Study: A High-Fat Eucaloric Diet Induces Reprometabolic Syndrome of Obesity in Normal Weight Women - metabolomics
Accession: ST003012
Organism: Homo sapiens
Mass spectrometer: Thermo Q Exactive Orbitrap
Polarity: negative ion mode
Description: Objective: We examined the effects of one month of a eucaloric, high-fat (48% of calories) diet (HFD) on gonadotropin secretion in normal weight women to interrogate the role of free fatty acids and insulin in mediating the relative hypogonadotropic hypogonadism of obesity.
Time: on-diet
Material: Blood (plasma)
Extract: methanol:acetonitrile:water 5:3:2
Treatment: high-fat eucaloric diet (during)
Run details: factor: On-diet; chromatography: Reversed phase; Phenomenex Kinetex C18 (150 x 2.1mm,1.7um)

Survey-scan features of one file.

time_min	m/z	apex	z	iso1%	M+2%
0.04	115.002	1.6e4	-	-	-
0.13	131.035	1.3e4	-	-	-
0.18	117.931	1.6e4	-	-	-
0.18	332.884	1.2e4	-	-	-
0.19	118.926	2.9e5	-	-	-
0.19	116.961	2.9e4	-	-	-
0.19	83.026	2.0e4	-	-	-
0.19	131.035	1.6e4	-	-	-
0.19	117.931	1.5e4	-	-	-
0.19	172.965	1.5e4	-	-	-
0.19	155.007	1.3e4	-	-	-
0.19	115.002	1.2e4	-	-	-
0.19	135.044	1.2e4	-	-	-
0.21	292.011	1.2e4	-	-	-
0.25	118.003	1.2e4	-	-	-
0.28	131.035	1.5e4	-	-	-
0.28	127.995	1.2e4	-	-	-
0.30	115.002	1.2e4	-	-	-
0.30	116.923	6.6e4	-	-	-
0.36	131.035	1.4e4	-	-	-
0.36	117.931	1.3e4	-	-	-
0.38	89.994	1.3e4	-	-	-
0.38	172.964	1.2e4	-	-	-
0.40	118.926	2.2e5	-	-	-
0.40	100.998	1.6e5	-	-	-
0.40	99.990	2.8e4	-	-	-
0.44	92.024	3.2e5	-	-	-
0.44	118.926	2.5e5	1	3	-
0.44	172.965	1.4e4	-	-	-
0.46	294.831	8.6e4	-	-	-
0.46	369.983	2.7e5	-	-	-
0.47	368.985	1.6e5	-	-	-
0.48	692.017	3.7e5	-	-	-
0.48	380.999	3.7e5	-	-	-
0.48	259.014	3.4e5	-	-	-
0.48	694.014	2.8e5	-	-	-
0.48	391.009	2.5e5	-	-	-
0.48	161.960	2.2e5	-	-	-
0.48	230.982	1.5e5	-	-	-
0.48	317.990	1.5e5	-	-	-
0.48	226.987	1.4e5	-	-	-
0.48	686.526	1.3e5	-	-	-
0.48	313.065	1.0e5	-	-	-
0.48	87.001	7.9e4	-	-	-
0.48	521.509	7.6e4	-	-	-
0.48	370.981	7.0e4	-	-	-
0.48	354.994	3.1e5	-	-	-
0.48	674.043	2.4e5	-	-	-
0.48	687.026	2.2e5	2	68	-
0.48	677.541	2.2e5	-	-	-
0.48	290.006	2.0e5	-	-	-
0.48	229.984	2.0e5	-	-	-
0.48	257.008	1.8e5	-	-	-
0.48	336.519	1.6e5	-	-	-
0.48	202.987	1.4e5	-	-	-
0.48	255.018	1.4e5	-	-	-
0.48	215.023	1.3e5	-	-	-
0.48	262.009	1.2e5	-	-	-
0.48	286.000	1.1e5	-	-	-
0.48	165.498	1.0e5	-	-	-
0.48	216.021	1.0e5	-	-	-
0.48	86.751	9.9e4	-	-	-
0.48	686.028	8.7e4	-	-	-
0.49	356.993	2.6e5	-	-	-
0.49	214.025	2.2e5	-	-	-
0.49	678.541	1.9e5	-	-	-
0.49	105.018	1.8e5	-	-	-
0.49	217.003	1.6e5	-	-	-
0.49	676.042	1.3e5	-	-	-
0.49	75.228	6.3e4	-	-	-
0.49	659.570	1.5e5	-	-	-
0.49	82.258	1.3e5	-	-	-
0.49	361.021	9.6e4	-	-	-
0.49	115.014	8.1e4	-	-	-
0.49	292.001	8.0e4	-	-	-
0.50	175.495	3.7e5	-	-	-
0.50	130.031	3.2e5	-	-	-
0.50	171.000	2.9e5	-	-	-
0.50	212.959	2.5e5	-	-	-
0.50	172.008	2.5e5	-	-	-
0.50	169.977	2.2e5	-	-	-
0.50	97.967	1.9e5	-	-	-
0.50	228.990	1.8e5	-	-	-
0.50	125.986	1.2e5	-	-	-
0.50	257.022	1.2e5	-	-	-
0.50	94.039	8.7e4	-	-	-
0.50	327.015	3.6e5	-	-	-
0.50	211.987	3.0e5	-	-	-
0.50	177.992	2.9e5	-	-	-
0.50	299.020	2.9e5	-	-	-
0.50	256.001	2.6e5	-	-	-
0.50	496.046	2.4e5	-	-	-
0.50	271.025	2.0e5	-	-	-
0.50	298.012	1.9e5	-	-	-
0.50	269.009	1.8e5	-	-	-
0.50	283.025	1.7e5	-	-	-
0.50	240.043	1.5e5	-	-	-
0.50	163.003	1.1e5	-	-	-
0.51	951.159	3.2e5	-	-	-
0.51	353.997	2.7e5	-	-	-
0.51	140.002	2.5e5	-	-	-
0.51	273.073	2.0e5	-	-	-
0.51	321.042	1.8e5	-	-	-
0.51	254.994	1.7e5	-	-	-
0.51	352.016	1.7e5	-	-	-
0.51	129.066	1.2e5	-	-	-
0.51	316.993	1.1e5	-	-	-
0.51	69.015	9.0e4	-	-	-
0.51	186.000	7.7e4	-	-	-
0.51	129.018	3.6e5	-	-	-
0.51	268.055	3.0e5	-	-	-
0.51	184.985	3.0e5	-	-	-
0.51	405.028	2.7e5	-	-	-
0.51	495.050	2.3e5	-	-	-
0.51	207.014	2.1e5	-	-	-
0.51	387.035	1.9e5	-	-	-
0.51	444.971	1.8e5	-	-	-
0.51	173.093	1.6e5	-	-	-
0.51	98.963	1.6e5	-	-	-
0.51	97.958	1.4e5	-	-	-
0.51	290.100	1.3e5	-	-	-
0.51	115.063	1.2e5	-	-	-
0.51	87.031	1.2e5	-	-	-
0.51	112.039	1.1e5	-	-	-
0.51	330.534	1.1e5	-	-	-
0.51	254.982	1.0e5	-	-	-
0.51	73.231	9.7e4	-	-	-
0.51	171.502	9.0e4	-	-	-
0.51	105.073	8.6e4	-	-	-
0.52	486.061	3.7e5	2	36	-
0.52	194.927	3.2e5	-	-	-
0.52	231.062	3.2e5	-	-	-
0.52	173.056	2.6e5	-	-	-
0.52	330.095	2.5e5	-	-	-
0.52	605.144	2.4e5	-	-	-
0.52	411.020	2.0e5	-	-	-
0.52	85.028	2.0e5	-	-	-
0.52	209.030	1.6e5	-	-	-
0.52	175.003	1.5e5	-	-	-
0.52	171.076	1.5e5	-	-	-
0.52	719.093	1.3e5	-	-	-
0.52	337.021	1.2e5	-	-	-
0.52	373.009	1.1e5	-	-	-
0.52	263.010	1.1e5	-	-	-
0.52	105.018	3.7e5	-	-	-
0.52	176.992	3.2e5	-	-	-
0.52	160.024	2.6e5	-	-	-
0.52	663.061	1.9e5	-	-	-
0.52	256.991	1.8e5	-	-	-
0.52	144.029	1.3e5	-	-	-
0.52	217.083	1.3e5	-	-	-
0.52	311.037	1.1e5	-	-	-
0.52	380.999	1.1e5	-	-	-
0.52	130.040	8.3e4	-	-	-
0.53	378.019	3.7e5	-	-	-
0.53	757.042	2.4e5	-	-	-
0.53	172.829	2.0e5	-	-	-
0.53	131.001	1.7e5	-	-	-
0.53	775.016	1.2e5	-	-	-
0.53	710.010	1.1e5	-	-	-
0.53	163.024	5.9e4	-	-	-
0.54	444.982	3.5e5	-	-	-
0.54	402.954	1.7e5	-	-	-
0.54	446.976	1.6e5	-	-	-
0.54	772.010	1.5e5	-	-	-
0.54	524.985	1.4e5	-	-	-
0.54	149.011	1.2e5	-	-	-
0.54	172.027	1.2e5	-	-	-
0.54	351.977	1.2e5	-	-	-
0.54	123.019	1.1e5	-	-	-
0.54	190.038	8.4e4	-	-	-
0.54	206.869	3.7e5	-	-	-
0.54	208.867	3.2e5	-	-	-
0.54	148.863	3.2e5	-	-	-
0.54	351.013	3.1e5	-	-	-
0.54	168.836	2.7e5	-	-	-
0.54	147.029	1.9e5	-	-	-
0.54	176.935	1.8e5	-	-	-
0.54	98.972	1.5e5	-	-	-
0.54	368.985	1.4e5	-	-	-
0.54	193.035	1.4e5	-	-	-
0.54	268.871	1.1e5	-	-	-
0.54	386.989	7.6e4	-	-	-
0.55	174.946	2.4e5	-	-	-
0.55	159.844	1.8e5	-	-	-
0.55	180.498	1.8e5	-	-	-
0.55	161.011	1.4e5	-	-	-
0.55	124.990	1.3e5	-	-	-
0.55	156.983	1.2e5	-	-	-
0.55	445.979	1.2e5	-	-	-
0.56	342.988	3.7e5	-	-	-
0.56	85.999	3.5e5	-	-	-
0.56	246.982	3.5e5	-	-	-
0.56	82.970	3.3e5	-	-	-
0.56	329.483	3.1e5	-	-	-
0.56	111.019	3.0e5	-	-	-
0.56	161.841	2.6e5	-	-	-
0.56	274.105	2.5e5	-	-	-
0.56	340.000	2.4e5	-	-	-
0.56	256.016	2.3e5	-	-	-
